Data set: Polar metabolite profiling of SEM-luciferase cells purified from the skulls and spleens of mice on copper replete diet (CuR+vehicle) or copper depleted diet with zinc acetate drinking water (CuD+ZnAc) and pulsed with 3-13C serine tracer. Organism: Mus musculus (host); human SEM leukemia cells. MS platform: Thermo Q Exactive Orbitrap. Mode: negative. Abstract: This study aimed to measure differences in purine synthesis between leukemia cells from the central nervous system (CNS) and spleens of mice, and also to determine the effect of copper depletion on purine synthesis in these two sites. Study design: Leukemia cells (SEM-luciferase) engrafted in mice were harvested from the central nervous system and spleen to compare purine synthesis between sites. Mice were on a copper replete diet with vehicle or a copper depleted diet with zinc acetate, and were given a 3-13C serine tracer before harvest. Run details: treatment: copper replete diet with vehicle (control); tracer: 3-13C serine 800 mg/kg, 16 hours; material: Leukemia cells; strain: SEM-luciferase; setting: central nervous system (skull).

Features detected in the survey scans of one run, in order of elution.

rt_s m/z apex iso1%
693 541.087 1.7e5 -
693 826.079 1.6e5 -
693 193.062 1.5e5 -
693 119.035 1.5e5 -
694 264.943 1.9e6 -
694 138.971 1.2e6 -
694 306.999 3.7e5 -
694 302.968 2.9e5 -
694 170.995 1.6e5 -
695 78.959 3.5e6 -
695 158.926 5.5e5 -
695 580.932 4.2e5 -
695 124.004 2.7e5 -
695 500.964 1.5e5 -
696 504.947 2.6e6 -
696 251.962 1.5e6 -
696 98.956 1.4e6 -
696 261.074 1.3e6 -
696 196.924 7.3e5 -
696 240.978 6.1e5 -
696 602.914 6.0e5 -
696 304.983 5.0e5 -
696 966.936 3.4e5 -
696 333.030 2.1e5 -
696 135.971 2.0e5 -
696 203.057 1.8e5 -
696 166.052 1.8e5 -
696 392.905 1.4e5 -
697 492.934 2.7e6 17
697 186.005 1.6e6 -
697 118.942 1.4e6 -
697 380.545 6.9e5 -
697 247.058 6.6e5 -
697 504.931 5.9e5 45
697 174.938 3.1e5 -
697 535.885 2.9e5 -
697 472.979 2.9e5 -
697 112.052 2.4e5 -
697 154.051 2.3e5 -
697 359.991 2.2e5 -
697 231.015 2.2e5 -
697 267.439 2.1e5 -
697 144.031 2.0e5 -
697 128.009 1.8e5 -
697 925.991 1.7e5 -
698 323.030 1.1e6 14
698 142.015 8.0e5 -
698 762.101 3.0e5 -
698 97.960 2.8e5 -
698 154.981 2.2e5 -
698 366.041 2.1e5 -
698 611.991 2.0e5 -
698 196.932 1.7e5 -
698 282.954 1.5e5 -
698 270.977 1.5e5 -
698 104.036 1.5e5 -
700 272.993 8.4e5 -
700 275.019 5.0e5 -
700 319.990 4.6e5 -
700 431.016 4.3e5 -
700 216.910 4.1e5 -
700 383.999 2.6e5 -
700 126.028 2.2e5 -
700 158.010 2.0e5 -
701 108.992 1.9e6 -
701 539.986 8.6e5 -
701 180.522 6.1e5 -
701 313.983 4.4e5 -
701 434.040 2.8e5 -
701 155.012 1.7e5 -
701 327.181 1.6e5 -
701 146.025 1.6e5 -
702 124.017 4.3e6 7
702 362.052 1.6e6 17
702 136.054 2.2e5 -
702 116.072 1.9e5 -
702 287.924 1.9e5 -
702 321.002 1.5e5 -
703 333.048 4.2e6 13
703 125.025 3.7e6 -
703 308.979 1.2e6 -
703 365.038 1.0e6 -
703 463.006 6.1e5 -
703 220.506 6.0e5 -
703 171.030 2.3e5 -
703 144.997 2.1e5 -
703 433.064 1.9e5 -
703 427.028 1.6e5 -
703 91.030 1.3e5 -
704 133.015 2.4e6 -
704 172.026 5.1e5 -
704 318.048 4.2e5 -
704 300.037 3.5e5 -
704 182.994 2.5e5 -
704 426.939 2.3e5 -
704 187.062 1.6e5 -
705 505.066 2.8e5 -
705 277.145 1.8e5 -
706 464.001 6.4e5 -
706 101.036 2.2e5 -
708 191.010 1.2e6 -
708 108.022 1.7e5 -
709 347.027 2.9e5 -
710 390.038 1.2e6 -
710 407.029 5.1e5 -
710 396.973 2.6e5 -
710 94.993 2.1e5 -
710 113.036 2.0e5 -
711 153.990 2.8e6 -
711 87.009 2.3e6 -
711 191.012 1.8e6 -
711 211.002 8.9e5 -
711 207.015 7.8e5 -
711 241.013 5.5e5 -
711 166.055 4.9e5 -
712 290.969 3.0e6 -
712 213.002 9.8e5 -
712 293.998 9.3e5 -
712 406.994 6.2e5 -
712 392.038 6.2e5 -
712 405.030 4.1e5 -
712 579.948 2.8e5 -
713 402.013 3.8e6 12
713 359.027 1.3e6 32
713 503.961 8.0e5 -
713 200.995 7.1e5 -
713 360.972 5.6e5 -
713 461.905 4.3e5 -
713 385.018 3.6e5 -
715 294.994 3.0e6 -
715 181.014 1.9e6 -
715 198.060 1.8e6 -
715 123.994 9.1e5 -
715 197.959 6.4e5 -
715 123.987 4.7e5 -
715 319.032 3.5e5 -
715 154.022 2.6e5 -
716 259.023 1.2e6 -
716 217.017 1.1e6 -
716 251.470 6.7e5 -
717 156.001 2.5e6 -
717 375.039 1.5e6 -
717 154.048 1.2e6 -
717 483.983 8.7e5 -
717 235.943 5.8e5 -
717 198.014 5.0e5 -
717 141.990 4.0e5 -
717 105.022 3.6e5 -
717 140.998 2.7e5 -
718 154.994 1.6e6 -
718 154.008 1.0e6 -
718 459.907 9.5e5 -
718 82.996 9.2e5 -
718 372.972 9.1e5 -
718 167.989 8.1e5 -
718 109.996 6.7e5 -
718 107.026 4.1e5 -
719 604.073 3.1e6 32
719 107.996 1.7e6 -
719 168.991 1.5e6 -
719 301.532 9.5e5 -
719 155.977 8.7e5 -
719 98.992 7.7e5 -
719 95.014 5.3e5 -
719 310.970 3.3e5 -
720 164.018 9.4e5 -
720 264.953 6.6e5 -
720 344.978 6.0e5 -
720 92.998 4.8e5 -
720 109.012 3.4e5 -
721 247.010 1.3e6 -
721 226.019 1.0e6 -
721 421.064 8.8e5 -
721 122.025 7.4e5 -
721 453.090 6.7e5 -
721 197.003 6.0e5 -
721 91.717 5.4e5 -
723 125.007 3.7e6 -
723 107.992 3.4e6 -
723 219.969 2.5e6 -
723 197.972 1.8e6 -
723 124.999 9.7e5 -
723 205.036 7.2e5 -
723 132.031 5.2e5 -
723 321.048 5.0e5 -
724 200.986 4.2e6 -
724 108.004 3.2e6 -
724 460.902 2.3e6 -
724 126.986 1.7e6 -
724 236.998 7.6e5 -
724 154.985 6.9e5 -
724 124.987 6.5e5 -
724 106.967 4.9e5 -
724 121.041 4.2e5 -
724 259.985 3.9e5 -
725 169.992 3.4e6 -
725 197.970 1.3e6 -
725 418.964 8.7e5 -
725 474.899 7.2e5 -
725 185.987 6.1e5 -
